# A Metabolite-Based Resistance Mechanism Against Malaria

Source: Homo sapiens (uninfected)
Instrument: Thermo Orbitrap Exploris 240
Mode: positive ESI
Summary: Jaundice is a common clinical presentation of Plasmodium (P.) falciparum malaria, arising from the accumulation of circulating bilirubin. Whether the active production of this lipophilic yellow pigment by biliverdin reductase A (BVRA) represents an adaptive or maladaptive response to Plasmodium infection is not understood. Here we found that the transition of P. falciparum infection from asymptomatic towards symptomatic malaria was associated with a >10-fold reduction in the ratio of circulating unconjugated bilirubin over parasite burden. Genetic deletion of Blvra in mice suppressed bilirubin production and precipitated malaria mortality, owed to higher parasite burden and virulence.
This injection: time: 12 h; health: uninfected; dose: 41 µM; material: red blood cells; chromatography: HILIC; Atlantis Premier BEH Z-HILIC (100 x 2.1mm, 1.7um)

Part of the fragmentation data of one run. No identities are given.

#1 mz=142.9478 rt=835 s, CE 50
58.9992 [26]; 67.6578 [26]; 72.0809 [33]; 100.1122 [100]; 117.4255 [25]

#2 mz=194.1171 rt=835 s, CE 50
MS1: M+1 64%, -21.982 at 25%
58.0653 [24]; 107.0494 [18]; 135.0439 [100]; 194.1177 [49]

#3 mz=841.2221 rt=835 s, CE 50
1183.9495 [92]; 2846.8074 [100]

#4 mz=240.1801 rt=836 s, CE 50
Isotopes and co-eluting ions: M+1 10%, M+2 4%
94.4410 [100]; 95.7443 [95]; 147.4945 [100]

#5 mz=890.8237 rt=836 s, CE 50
631.0568 [58]; 767.4419 [100]; 852.8167 [59]

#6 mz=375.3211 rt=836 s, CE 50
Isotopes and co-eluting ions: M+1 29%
54.4577 [50]; 62.8346 [52]; 82.5937 [48]; 95.6816 [50]; 116.7865 [57]; 181.9884 [49]
228.4277 [100]; 318.4290 [53]

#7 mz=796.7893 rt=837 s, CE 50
458.0962 [74]; 477.1475 [70]; 481.4735 [96]; 505.3099 [77]; 532.2694 [100]; 544.2324 [89]
629.2499 [79]; 689.3363 [74]; 696.7516 [80]; 708.5018 [71]; 737.9948 [98]; 767.4155 [81]

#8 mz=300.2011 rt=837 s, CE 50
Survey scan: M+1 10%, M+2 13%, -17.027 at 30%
71.1953 [86]; 99.4148 [82]; 111.9472 [100]; 116.0927 [91]; 241.1258 [83]

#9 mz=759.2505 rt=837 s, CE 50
759.4999 [100]; 860.0773 [97]; 1127.6445 [73]; 1189.9860 [84]; 2756.7351 [78]; 3805.6152 [83]

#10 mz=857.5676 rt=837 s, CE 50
679.6206 [100]

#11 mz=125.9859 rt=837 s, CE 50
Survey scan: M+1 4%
42.9731 [24]; 84.9597 [43]; 108.0446 [100]

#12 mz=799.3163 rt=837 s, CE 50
784.9431 [100]

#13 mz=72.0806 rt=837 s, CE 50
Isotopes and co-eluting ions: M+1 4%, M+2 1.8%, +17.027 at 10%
55.0543 [26]; 72.0807 [100]

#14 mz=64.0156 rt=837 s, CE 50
41.4564 [100]; 42.8888 [96]

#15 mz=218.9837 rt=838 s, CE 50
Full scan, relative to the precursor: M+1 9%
100.0171 [97]; 112.1366 [84]; 136.9324 [94]; 183.9340 [100]

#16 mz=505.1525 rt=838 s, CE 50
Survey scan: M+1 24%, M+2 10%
62.2338 [82]; 94.2997 [95]; 95.5706 [93]; 104.1712 [100]; 187.4763 [87]; 489.4279 [85]

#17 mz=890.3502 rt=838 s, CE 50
524.2363 [71]; 767.4479 [100]

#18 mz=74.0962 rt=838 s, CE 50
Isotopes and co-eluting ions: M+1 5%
46.0650 [11]; 74.0964 [100]

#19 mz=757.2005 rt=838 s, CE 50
606.2413 [68]; 622.7101 [65]; 734.5513 [60]; 755.0538 [100]

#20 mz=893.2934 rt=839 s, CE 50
110.0712 [100]; 120.0809 [29]; 129.1022 [28]; 871.9707 [8]

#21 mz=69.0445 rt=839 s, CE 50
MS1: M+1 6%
45.0462 [11]; 69.0447 [100]

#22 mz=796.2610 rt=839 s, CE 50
84.0809 [100]; 110.0708 [90]; 388.6025 [73]; 653.4422 [80]

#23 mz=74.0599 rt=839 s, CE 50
46.0650 [100]; 74.0598 [6]

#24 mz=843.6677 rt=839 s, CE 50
459.8477 [94]; 511.7920 [74]; 519.7253 [86]; 536.0687 [79]; 556.4502 [87]; 567.9929 [94]
571.0441 [94]; 582.2775 [92]; 619.6985 [81]; 620.5635 [81]; 621.0926 [90]; 621.3487 [86]
647.1169 [84]; 651.0433 [80]; 678.2656 [79]; 680.2264 [100]; 701.0191 [86]; 712.7990 [82]

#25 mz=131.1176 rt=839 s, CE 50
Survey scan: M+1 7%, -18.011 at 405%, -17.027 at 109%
51.0011 [10]; 131.1177 [100]

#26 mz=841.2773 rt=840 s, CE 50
700.8649 [86]; 767.4429 [83]; 768.4384 [99]; 829.4766 [97]; 834.4361 [100]

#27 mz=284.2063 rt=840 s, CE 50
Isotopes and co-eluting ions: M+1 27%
51.6098 [78]; 53.8127 [76]; 59.8915 [84]; 69.8458 [80]; 154.7637 [81]; 168.7758 [100]
171.6313 [73]

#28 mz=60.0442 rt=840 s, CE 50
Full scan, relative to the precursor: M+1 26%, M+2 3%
42.0338 [2]; 43.0178 [39]; 60.0443 [100]

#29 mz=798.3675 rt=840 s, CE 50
84.0806 [54]; 86.0963 [51]; 110.0713 [100]; 120.0816 [35]; 169.0986 [31]; 389.1055 [29]
466.7227 [36]

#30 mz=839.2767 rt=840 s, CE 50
104.3825 [93]; 219.1595 [100]

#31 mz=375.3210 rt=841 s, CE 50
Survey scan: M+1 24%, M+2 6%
133.1578 [100]; 135.9993 [84]; 137.0516 [89]; 142.1500 [71]

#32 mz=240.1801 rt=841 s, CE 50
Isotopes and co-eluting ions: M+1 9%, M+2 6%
73.1396 [94]; 77.9767 [88]; 189.1631 [82]; 198.8847 [100]

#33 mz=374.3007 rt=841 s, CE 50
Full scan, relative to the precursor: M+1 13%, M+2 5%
53.6008 [84]; 59.6855 [94]; 66.0377 [92]; 87.9283 [100]; 94.7514 [95]; 95.4905 [98]

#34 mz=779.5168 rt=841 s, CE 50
420.9634 [83]; 426.7851 [88]; 436.2856 [81]; 466.7101 [83]; 482.1637 [87]; 518.6188 [97]
574.7690 [74]; 580.1486 [79]; 604.5590 [74]; 632.8548 [100]; 656.5698 [94]; 746.8695 [78]

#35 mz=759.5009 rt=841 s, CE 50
407.0638 [72]; 413.2655 [81]; 436.3944 [90]; 463.7035 [86]; 470.7246 [100]; 485.0022 [87]
493.6355 [89]; 533.6631 [81]; 548.7944 [94]; 550.0048 [92]; 559.5832 [93]; 610.0189 [76]
660.8250 [91]; 697.6818 [89]; 702.1594 [73]; 741.8457 [82]

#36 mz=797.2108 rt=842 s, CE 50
427.7313 [92]; 554.2889 [100]

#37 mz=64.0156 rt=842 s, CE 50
41.3117 [84]; 46.6857 [100]

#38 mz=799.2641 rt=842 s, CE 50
686.8437 [100]

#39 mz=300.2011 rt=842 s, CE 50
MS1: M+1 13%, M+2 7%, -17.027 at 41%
50.3451 [100]; 52.1187 [78]; 58.7165 [91]; 63.5294 [91]; 70.9751 [92]; 142.4490 [88]
168.3334 [99]; 228.4191 [90]; 264.8050 [79]

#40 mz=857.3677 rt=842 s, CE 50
442.5660 [91]; 530.1452 [99]; 695.2485 [100]

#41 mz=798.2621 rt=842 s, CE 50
84.0809 [49]; 86.0961 [44]; 110.0715 [100]; 129.1022 [35]; 162.1203 [30]; 328.6989 [28]

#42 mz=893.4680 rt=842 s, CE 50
890.7136 [100]

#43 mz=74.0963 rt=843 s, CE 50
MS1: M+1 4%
46.0650 [11]; 74.0964 [100]

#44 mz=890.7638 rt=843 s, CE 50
654.3655 [100]; 767.4568 [85]; 888.1700 [76]

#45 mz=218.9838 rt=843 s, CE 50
49.3599 [83]; 108.1819 [73]; 112.0414 [70]; 113.6525 [77]; 154.9412 [100]

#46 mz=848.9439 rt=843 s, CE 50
107.8552 [46]; 110.0715 [100]; 129.1019 [59]; 136.8909 [43]; 200.8754 [40]

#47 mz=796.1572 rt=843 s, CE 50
93.9881 [43]; 110.0714 [100]; 408.3689 [41]; 683.5167 [48]

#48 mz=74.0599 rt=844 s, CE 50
46.0650 [100]; 74.0599 [8]

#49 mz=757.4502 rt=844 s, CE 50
610.9384 [100]

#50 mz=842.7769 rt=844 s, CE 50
110.0711 [100]; 120.0809 [34]; 129.1029 [19]; 520.9440 [14]

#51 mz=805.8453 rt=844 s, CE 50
110.0713 [100]; 114.8103 [62]

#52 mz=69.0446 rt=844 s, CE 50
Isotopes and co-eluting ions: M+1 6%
68.7935 [10]; 69.0447 [100]

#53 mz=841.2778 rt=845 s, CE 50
553.3072 [54]; 654.3517 [100]; 803.4530 [46]; 838.6105 [83]

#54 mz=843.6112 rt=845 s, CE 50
506.1154 [99]; 529.4940 [99]; 537.9894 [100]

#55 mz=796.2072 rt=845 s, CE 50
107.3626 [66]; 110.0714 [100]; 112.4270 [64]; 206.9706 [63]

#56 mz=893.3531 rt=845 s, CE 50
782.2335 [100]; 789.4399 [86]

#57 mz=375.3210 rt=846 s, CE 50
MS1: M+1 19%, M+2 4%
107.6149 [100]; 190.9327 [100]; 237.0390 [89]

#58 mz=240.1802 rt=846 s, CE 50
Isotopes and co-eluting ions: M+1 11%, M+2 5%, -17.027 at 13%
50.7715 [100]; 67.6324 [86]; 79.4298 [91]; 86.2469 [96]; 103.4756 [84]

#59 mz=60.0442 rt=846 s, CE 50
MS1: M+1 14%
42.0337 [2]; 43.0178 [38]; 60.0443 [100]

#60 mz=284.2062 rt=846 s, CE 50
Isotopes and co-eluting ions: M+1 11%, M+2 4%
51.1747 [92]; 58.5104 [93]; 61.2578 [99]; 164.6100 [100]

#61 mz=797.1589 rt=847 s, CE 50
654.3769 [100]

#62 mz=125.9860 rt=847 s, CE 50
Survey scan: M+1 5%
80.0493 [28]; 84.9598 [48]; 108.0448 [100]

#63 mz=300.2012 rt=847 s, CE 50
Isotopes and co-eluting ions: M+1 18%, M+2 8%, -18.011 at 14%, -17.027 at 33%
59.6959 [86]; 66.4579 [100]; 92.7528 [98]; 249.2721 [92]

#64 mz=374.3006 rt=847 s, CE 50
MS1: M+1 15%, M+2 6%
61.8377 [99]; 76.5807 [84]; 124.6841 [94]; 219.9798 [100]; 228.4362 [95]

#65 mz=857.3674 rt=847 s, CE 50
522.6943 [96]; 563.9108 [94]; 586.9986 [85]; 733.6682 [100]

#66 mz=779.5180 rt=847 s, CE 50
410.6453 [92]; 676.8086 [100]; 746.9377 [96]

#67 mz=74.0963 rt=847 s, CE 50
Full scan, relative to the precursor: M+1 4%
46.0651 [11]; 74.0964 [100]

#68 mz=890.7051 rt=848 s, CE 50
405.2862 [44]; 467.1894 [48]; 553.3098 [50]; 566.9766 [41]; 654.3654 [76]; 767.4485 [100]
768.4510 [58]; 792.4563 [44]; 836.0804 [49]; 850.2021 [49]; 864.9707 [49]

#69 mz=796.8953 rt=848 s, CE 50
567.0497 [100]

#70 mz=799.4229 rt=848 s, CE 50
413.1944 [90]; 494.9725 [89]; 631.0148 [100]

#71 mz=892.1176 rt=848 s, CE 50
110.0711 [100]; 120.0810 [20]; 129.1024 [24]; 168.1213 [10]

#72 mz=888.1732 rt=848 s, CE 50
103.2436 [80]; 173.7030 [89]; 228.4337 [100]; 830.7771 [89]

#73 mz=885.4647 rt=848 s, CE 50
110.0714 [100]; 120.0809 [56]; 132.8560 [34]; 150.0553 [32]; 497.0548 [33]; 554.4349 [28]

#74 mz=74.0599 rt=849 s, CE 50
46.0650 [100]; 74.0600 [7]
